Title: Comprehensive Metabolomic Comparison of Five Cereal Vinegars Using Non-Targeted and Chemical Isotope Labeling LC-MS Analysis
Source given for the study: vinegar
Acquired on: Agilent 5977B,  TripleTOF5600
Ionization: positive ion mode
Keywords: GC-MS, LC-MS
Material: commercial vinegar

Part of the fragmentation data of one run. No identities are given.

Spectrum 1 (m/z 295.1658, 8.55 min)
84.9732	30
86.0986	51
91.0557	481
107.0473	45
118.0668	36
119.0475	270
120.0824	48
121.0682	36
136.0743	999
159.0185	52
189.0565	30
207.0316	31
209.0509	32
295.1642	108

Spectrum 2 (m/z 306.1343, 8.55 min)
128.0546	69
132.0730	98
144.1021	102
147.0929	346
150.0549	119
162.0924	62
164.0741	180
164.1069	133
175.0841	97
176.0698	105
177.0767	146
190.0815	134
191.0829	101
191.1016	118
192.1057	999
205.1030	157
216.0930	107
232.1230	93
243.1231	152
244.0868	57
244.1011	95
260.1024	206
260.1791	868
262.1015	59
262.1258	89
262.1438	79
288.1172	196
288.1399	62

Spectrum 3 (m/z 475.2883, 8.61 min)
128.0626	44
143.0748	101
155.0744	69
158.0959	587
168.0754	31
170.0955	999
187.1207	816

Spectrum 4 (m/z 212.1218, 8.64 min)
58.0292	36
70.0670	999
71.0698	525
72.0465	144
73.0472	45
77.0405	85
86.0979	74
87.1020	35
94.0647	90
98.0581	42
99.0655	45
109.0822	47
114.0934	118
115.0950	118
119.0603	109
124.1108	34
138.1268	65
139.1331	218
153.0743	31
154.0714	149
155.0753	90
155.0896	62
156.1539	63
166.1201	103
183.1518	41
184.1520	180
195.0928	91

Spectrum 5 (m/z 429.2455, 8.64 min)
86.0945	45
129.1048	55
143.0757	152
147.0431	101
154.9869	34
155.0649	146
158.0989	532
168.0715	72
170.0963	999
176.0674	37
187.1236	716
188.1248	57
202.9985	39
211.1498	40
212.0957	40
248.1041	44
316.1931	37
348.1461	52
411.1859	42

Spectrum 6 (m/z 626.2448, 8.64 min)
70.0692	126
116.0721	146
136.0764	620
152.0728	471
163.0372	38
180.0607	61
195.0786	84
213.1220	253
214.1326	176
225.0824	181
243.0551	94
270.1102	99
279.1354	201
304.1379	53
338.1617	291
338.1747	55
348.1171	281
352.1602	212
387.2181	30
483.1705	430
483.1889	66
511.1813	339
511.1954	187
608.2689	297
626.2535	999

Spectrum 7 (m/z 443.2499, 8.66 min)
70.0667	447
72.0837	201
86.0983	603
116.0703	153
158.0981	343
170.0988	479
183.1138	321
183.1497	977
187.1249	454
197.1300	67
211.1054	155
211.1422	999
215.1315	104
217.1171	105
227.1760	143
231.1196	144
233.1461	434
250.1557	150
266.0659	155
296.2063	163
308.0986	166
312.1864	126
324.2047	213
324.2504	85
330.2023	818
425.1389	929
425.2177	293
425.2568	98

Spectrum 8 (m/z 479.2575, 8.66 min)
86.0944	62
110.0759	94
120.0843	49
136.0738	130
139.0372	40
147.0411	54
148.0826	41
158.0993	155
164.0994	43
170.0953	255
176.0811	289
178.0896	45
187.1208	107
221.1062	414
249.0955	500
275.1241	37
293.1024	220
320.1705	60
348.1536	62
348.1799	167
359.1092	85
364.1735	85
435.1836	210
461.1595	144
461.2057	36
461.2199	72
461.2562	72
479.2515	999

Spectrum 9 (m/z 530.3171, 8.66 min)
72.0775	100
86.1022	382
102.0563	446
103.0528	239
143.1205	70
144.1014	212
145.0950	284
158.1070	296
170.0938	230
171.0864	308
185.1611	601
187.1246	885
188.0345	242
197.1280	413
199.1500	291
217.1170	260
267.1985	96
287.1058	200
328.1885	427
397.2240	352
413.2562	479
431.2731	489
456.0562	503
484.1708	259
512.1899	999
530.3248	814

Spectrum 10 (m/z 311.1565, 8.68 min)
55.9395	123
56.9659	124
73.0479	235
91.0575	157
105.0736	112
113.0191	233
121.0683	121
133.0744	253
134.0138	254
134.0252	127
135.0266	574
136.9979	385
140.0637	195
140.0707	325
151.0345	472
162.0637	140
163.0216	490
164.9909	352
168.0824	213
180.0283	442
181.1274	148
200.1063	233
209.0800	238
212.0765	160
212.0895	999
223.0392	328
265.1205	670
293.1211	282

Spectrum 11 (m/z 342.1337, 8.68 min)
69.0726	45
70.0671	400
86.0981	999
116.0716	459
128.0599	31
149.0804	41
177.0537	33
199.1811	882
216.1015	55
227.0696	71
227.1760	190
255.0616	68
274.1045	47
296.1300	68
324.1287	79
342.1357	336

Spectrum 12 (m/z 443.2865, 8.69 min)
70.0687	491
86.0978	726
98.0578	90
128.0577	137
158.0899	228
164.0712	155
170.0947	551
183.1514	999
187.1194	248
197.0901	170
199.1829	362
202.0463	172
211.1364	483
211.1512	543
215.1520	133
217.1231	309
227.1837	182
229.0942	91
233.1481	277
307.0946	159
324.2367	136
330.2086	930
359.1677	114
381.1435	177
425.1371	249
425.1982	311
425.2737	498
443.2819	378

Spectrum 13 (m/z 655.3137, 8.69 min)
86.0910	47
130.0674	86
158.0988	32
170.0421	197
170.0931	164
171.0936	132
187.0689	207
187.1287	172
188.0710	35
214.1183	221
225.1226	227
240.1035	39
245.1090	217
268.0536	165
297.1092	260
316.1320	134
328.0885	91
411.2034	332
412.2018	230
413.1440	205
413.2846	205
424.2166	156
522.2321	115
540.2454	439
551.1360	59
637.1779	477
655.3082	999

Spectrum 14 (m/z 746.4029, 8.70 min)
173.1209	17
196.0731	15
213.1250	15
224.0607	12
267.0979	17
298.1137	40
299.1010	18
369.2200	15
395.1843	15
417.1851	24
429.1797	11
429.2035	54
429.2309	16
453.2138	39
463.1741	22
463.2145	11
516.2507	68
528.3015	18
579.2786	31
580.2776	12
587.3198	44
597.3066	120
598.2870	13
598.3146	38
615.3026	158
728.2008	21
728.3132	28
746.3963	999

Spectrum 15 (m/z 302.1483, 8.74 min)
70.0668	101
114.0442	103
128.0410	82
128.0538	192
130.0638	999
131.0891	111
132.0461	375
135.0893	112
141.1013	316
144.1022	116
146.0556	117
148.0654	88
148.0757	88
157.0728	574
157.1059	303
158.0586	638
159.0737	274
169.0737	94
171.0568	126
175.0833	128
175.0940	96
196.1186	135
228.1139	110
256.1135	116
256.1404	658
275.0080	120
284.1036	163
284.1248	469

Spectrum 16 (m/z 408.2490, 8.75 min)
69.0719	79
86.0980	999
136.0760	82
165.0540	60
182.0811	98
199.1794	870
227.1756	357
295.1641	185

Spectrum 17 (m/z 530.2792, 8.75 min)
55.0590	31
70.0678	212
72.0851	104
144.1012	642
159.0942	31
173.0909	999
186.1153	45
216.0887	36
231.1287	100
240.1429	166
241.1180	711
255.1521	79
259.1295	132
263.1414	100
268.1355	236
270.1840	88
272.1695	41
340.1679	76
340.1851	574
456.1584	88
466.1106	36
512.2503	37

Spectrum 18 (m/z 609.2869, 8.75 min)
70.0697	69
84.0466	82
101.0670	47
129.0662	195
136.0785	55
144.1024	224
147.0761	76
181.0943	105
209.0930	271
240.0960	356
241.1479	73
254.1478	124
255.1312	187
258.1059	318
310.1384	69
338.1216	57
338.1377	158
355.1588	448
366.1554	75
384.2066	61
401.2010	63
438.1960	195
448.1207	50
466.1934	598
565.2783	139
591.1614	76
591.2674	57
609.2944	999

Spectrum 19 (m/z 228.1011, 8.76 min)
53.0451	282
81.0355	999
130.0603	136
155.0572	74
184.0719	364
228.0991	45

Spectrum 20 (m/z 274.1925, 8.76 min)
53.0459	122
81.0349	999
87.0425	179
94.0642	163
96.0842	94
128.0611	204
130.0643	82
135.0939	84
136.0992	84
140.0450	114
149.1096	176
156.0711	150
159.0871	91
168.0816	187
177.1335	638
196.0674	101
200.0735	136
201.0450	812
212.1004	140
214.0451	140
214.0823	140
220.1762	214
228.1257	145
238.1789	111
256.0967	154
256.1743	327
256.1938	615
274.1958	179

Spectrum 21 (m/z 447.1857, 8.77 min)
110.0720	86
117.0738	89
130.0471	70
149.0234	75
152.1111	76
155.1152	102
166.0495	106
173.1333	284
186.0913	768
197.0771	476
201.1298	87
210.0900	89
213.1180	30
217.0796	30
224.0853	123
226.0830	93
229.1223	125
253.1220	131
272.0927	999
273.1205	34
285.1543	35
288.1266	35
300.1578	107
323.1142	111
343.0095	343
385.0967	40
429.1674	192
429.1845	170

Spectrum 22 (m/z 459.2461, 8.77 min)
55.0574	144
57.0365	128
73.0660	430
75.0460	121
86.0955	40
131.0717	99
145.0318	115
147.1015	999
149.0762	86
177.0539	140
185.1265	66
187.1125	37
203.1243	146
215.1146	36
223.1190	48
295.1792	56
301.1379	38
341.1745	40
367.2212	114
367.2427	52
369.1431	42
441.1337	114
441.2198	34

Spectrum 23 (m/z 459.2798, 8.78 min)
55.0559	97
57.0363	80
73.0663	382
75.0459	131
86.0971	61
129.0964	33
131.0646	37
144.0934	39
145.0285	127
147.1011	999
149.0837	102
177.0541	294
203.1283	150
223.1034	33
223.1239	33
243.1353	34
250.1310	46
300.1247	50
303.1284	38
309.1059	51
367.2482	77
441.1410	31
441.1943	31
459.2761	47

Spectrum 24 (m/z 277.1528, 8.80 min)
56.0546	25
70.0675	154
73.0337	28
80.0537	30
81.0320	134
81.0376	329
84.0838	61
110.0794	140
132.0418	115
135.0631	155
167.0412	43
187.1246	137
195.1022	186
218.1017	148
220.0966	49
231.1040	203
259.1092	215
277.1540	999

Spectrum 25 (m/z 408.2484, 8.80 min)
69.0725	81
70.0647	40
86.0980	979
119.0457	43
136.0766	61
162.0593	39
182.0830	159
196.0575	89
199.1787	999
215.1366	58
227.1759	304
253.1610	56
258.0800	42
265.1533	117
293.1427	45
295.1339	60
295.1684	116
362.1295	58
372.2106	34
378.0984	34

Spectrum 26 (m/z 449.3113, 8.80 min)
70.0673	198
84.0813	973
120.0824	415
147.0856	115
177.0622	63
187.0864	130
204.1019	271
231.1481	468
248.1074	75
265.0539	308
274.0915	78
279.1815	594
290.0762	161
318.1061	380
390.2372	281
403.2056	999
431.1609	492
431.1799	787

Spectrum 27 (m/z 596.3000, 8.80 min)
84.0460	71
86.1000	32
101.0754	102
129.0669	87
136.0703	33
155.0826	70
214.1555	31
223.0681	52
229.1532	32
240.0989	253
240.1212	33
252.0924	44
257.1283	90
299.1346	54
318.1495	106
323.1306	63
333.1465	51
350.1313	39
351.1356	171
368.1557	996
370.2134	40
453.2611	52
481.2030	46
481.2467	474
499.2368	47
532.2845	65
578.2994	93
596.3032	999

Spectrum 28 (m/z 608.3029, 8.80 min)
70.0687	40
84.0424	60
144.0984	177
144.1054	135
177.0594	116
212.1055	133
222.0866	52
240.0957	243
241.1509	999
306.1207	61
309.0964	46
329.0916	32
368.1471	117
368.1652	75
369.2050	126
465.2034	38
465.2216	38
590.1667	64
590.2383	329
590.2987	159

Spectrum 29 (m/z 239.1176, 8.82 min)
53.0442	106
65.0423	47
72.9397	50
79.0524	69
80.0462	138
81.0336	391
91.0587	221
119.0488	127
131.0488	44
131.0593	66
147.0449	434
155.9759	48
159.0933	378
169.0686	138
171.0893	380
179.0338	26
193.1134	81
193.1281	54
239.1191	999

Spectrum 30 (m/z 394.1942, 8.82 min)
72.0826	17
86.0981	25
120.0800	36
165.0653	34
166.0932	17
175.1137	35
183.0891	36
190.0807	18
198.0961	19
201.0808	38
219.1084	20
220.0977	39
238.1071	31
246.0743	42
249.1043	31
259.0887	43
277.1079	44
280.0794	33
281.1385	33
286.1023	22
291.1603	73
291.1748	253
337.1899	49
348.1712	37
353.0347	25
358.1255	25
376.1916	51
394.1931	999

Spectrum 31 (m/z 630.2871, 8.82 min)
70.0667	32
115.0827	11
130.0484	23
147.0707	12
147.0788	21
186.0956	19
227.0824	21
227.1092	28
229.1521	21
240.0922	16
244.1277	368
263.1347	33
295.0948	12
299.0695	24
362.1453	88
372.1798	86
384.1818	13
390.1437	51
391.1804	14
391.1981	85
612.1885	34
630.2822	999

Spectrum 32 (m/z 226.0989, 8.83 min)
117.0565	36
119.0472	37
124.0442	65
126.0467	66
127.0502	137
128.0446	166
152.0426	155
152.0524	164
153.0544	104
154.0643	378
179.0580	90
179.0753	34
180.0512	34
180.0664	152
181.0758	999
194.0005	53
208.0682	157
209.0719	127
210.0275	121

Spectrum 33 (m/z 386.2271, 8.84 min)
71.0507	39
82.0671	41
100.0768	102
128.0707	999
227.1377	297
255.1320	93

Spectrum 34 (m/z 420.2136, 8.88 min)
70.0702	67
72.0818	73
91.0553	41
105.0683	49
116.0744	86
130.0856	55
132.0795	379
144.1059	345
145.0370	51
147.0445	200
150.0951	39
178.0868	999
183.0479	43
183.1032	43
195.1419	45
221.0879	127
232.0924	65
243.1705	50
270.1082	53
277.1403	133
277.1577	293
288.1120	54
294.1106	73
311.1230	75
324.1994	77
358.2109	81
360.1259	41
402.1379	150

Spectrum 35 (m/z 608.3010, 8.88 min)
70.0678	56
84.0434	44
144.1029	251
167.0839	33
209.0948	49
212.1031	34
222.0871	33
240.1028	84
241.1539	999
254.0724	40
368.1610	151
369.2191	36
465.1971	44
465.2195	40
590.1769	41
590.2078	49
608.3035	321

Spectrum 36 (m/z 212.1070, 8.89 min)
58.0313	33
70.0675	999
71.0704	552
72.0459	180
73.0499	51
86.0974	116
87.1005	88
98.0603	244
99.0642	191
114.0935	76
115.0957	89
127.0869	34
128.0883	83
129.0691	57
138.1270	127
139.1318	253
154.0714	105
155.0765	113
156.1571	89
167.1280	67
168.1560	67
184.0710	43
184.1543	256
195.1236	79
212.1074	394

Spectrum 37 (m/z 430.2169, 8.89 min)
70.0661	290
84.0474	226
86.0955	115
86.1011	69
116.0681	120
130.0826	197
141.9887	59
144.1001	371
152.0673	91
153.1002	61
170.0963	161
183.1060	134
183.1499	67
207.1188	142
212.1227	72
214.0974	108
221.0867	73
244.0701	77
262.1071	160
297.1612	85
311.0617	261
340.1243	91
340.1542	46
370.1125	143
412.1963	301
412.2162	150
412.2379	100
430.2117	999

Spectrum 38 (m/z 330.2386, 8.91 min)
55.0576	134
72.0835	999
86.0978	68
132.1023	55
171.1494	713
199.1449	217
231.1656	130

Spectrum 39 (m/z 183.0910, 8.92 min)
63.0252	33
65.0406	50
77.0399	47
89.0391	122
113.0386	28
114.0465	50
115.0532	859
127.0538	48
128.0578	91
129.0688	45
140.0486	212
141.0567	111
142.0637	150
154.0638	145
155.0704	34
156.0776	36
166.0599	47
167.0587	122
168.0662	369
181.0761	84
183.0891	999

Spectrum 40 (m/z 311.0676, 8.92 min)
72.9386	156
81.0374	275
123.9880	323
125.9999	257
147.0876	222
151.0448	281
153.0562	302
169.0036	635
180.0110	327
195.0227	999
196.9994	171
197.0985	171
209.0064	485
209.0900	176
215.0846	268
223.0241	342
234.0858	187
243.0861	428
247.0828	192
263.0452	247
265.0552	149
265.1656	149
267.0685	822
267.0874	321
267.0995	150
285.1020	155
293.1293	157
311.0723	161

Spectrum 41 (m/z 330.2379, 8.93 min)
55.0578	139
72.0828	999
86.0972	57
132.1004	51
171.1483	613
185.1633	30
199.1423	197
231.1693	117

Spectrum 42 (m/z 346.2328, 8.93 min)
69.0714	59
74.0617	81
86.0981	227
101.0729	73
142.1217	125
186.0939	31
187.1443	999
195.0918	40
213.0955	119
214.1089	35
215.1337	68
245.1895	38
284.1270	38
287.1020	36
300.1325	55
328.2155	44

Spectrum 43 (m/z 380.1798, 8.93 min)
72.0831	33
110.0685	41
120.0803	482
141.1017	47
142.0986	39
166.0879	34
170.1023	86
171.0798	34
182.0767	35
187.1247	36
189.0938	90
210.0683	57
212.1431	43
235.1079	381
235.1429	50
237.1134	46
249.0916	161
265.1047	43
265.1437	43
276.1188	33
277.1557	186
283.1217	44
316.1268	47
323.1514	106
336.1376	36
336.1607	36
362.1605	150
380.1751	999

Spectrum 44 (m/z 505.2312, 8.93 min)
84.9611	70
249.0927	395
267.1008	80
294.1419	47
295.0969	999
313.1110	95
459.2249	52
505.2266	146

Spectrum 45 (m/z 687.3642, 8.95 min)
179.9815	36
199.1429	45
211.1444	56
231.0642	53
249.0490	48
249.0798	341
253.9949	55
267.0677	33
267.0920	61
328.0684	36
329.0945	42
330.2361	32
359.1358	36
384.1210	33
385.1118	37
386.1286	345
387.1250	496
459.1619	61
459.1806	43
459.2148	289
476.2086	112
477.0913	74
477.1306	38
477.1595	68
477.2194	999
651.2147	33
669.1455	56
669.3276	56

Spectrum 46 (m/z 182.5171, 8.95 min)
63.0251	54
65.0386	51
77.0358	47
88.0287	44
89.0373	122
113.0373	35
114.0466	85
115.0515	999
127.0553	50
128.0576	61
129.0674	82
140.0477	181
141.0568	135
142.0637	202
154.0639	259
167.0507	75
168.0664	220

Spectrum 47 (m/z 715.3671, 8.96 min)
249.0919	126
295.0962	999
313.0996	38
313.1156	56
459.2371	44
505.2324	974
715.3568	125

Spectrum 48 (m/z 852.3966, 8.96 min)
283.0734	639
284.0746	273
359.1516	136
385.1218	571
385.1430	193
386.1216	679
386.1462	228
387.1174	74
387.1351	340
388.1261	324
431.1257	999
432.1248	912
432.1563	83
475.1945	122
476.2015	122
476.2256	70
477.2068	331
478.2076	276
488.2594	71
533.2158	74
641.2369	124
641.2711	158
642.1851	177
642.2389	330
642.2692	253
642.2942	157
834.2843	92
852.3925	285

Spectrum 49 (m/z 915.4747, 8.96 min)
249.0911	75
285.0667	164
459.2246	258
477.2305	47
495.0781	59
495.1612	53
495.2023	999
513.2027	46
513.2227	54
705.1241	38
705.3379	591

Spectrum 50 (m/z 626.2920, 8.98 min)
159.0121	197
160.0188	112
177.0201	73
183.0947	57
187.0010	89
188.0114	82
205.0171	56
206.0254	45
233.1258	40
249.0906	455
250.0940	197
267.1058	154
275.0568	113
326.0903	38
369.1400	261
369.1640	40
370.1487	676
388.1588	41
397.1295	73
397.1492	228
398.1386	380
398.1620	119
415.1508	446
416.1531	999
495.2227	58
534.1501	36
608.2100	39
626.2945	208

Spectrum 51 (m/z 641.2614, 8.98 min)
169.0070	39
174.9831	42
181.0066	45
195.0239	47
265.0631	231
283.0745	956
385.1212	999
413.1152	100
431.1226	655
641.2560	124
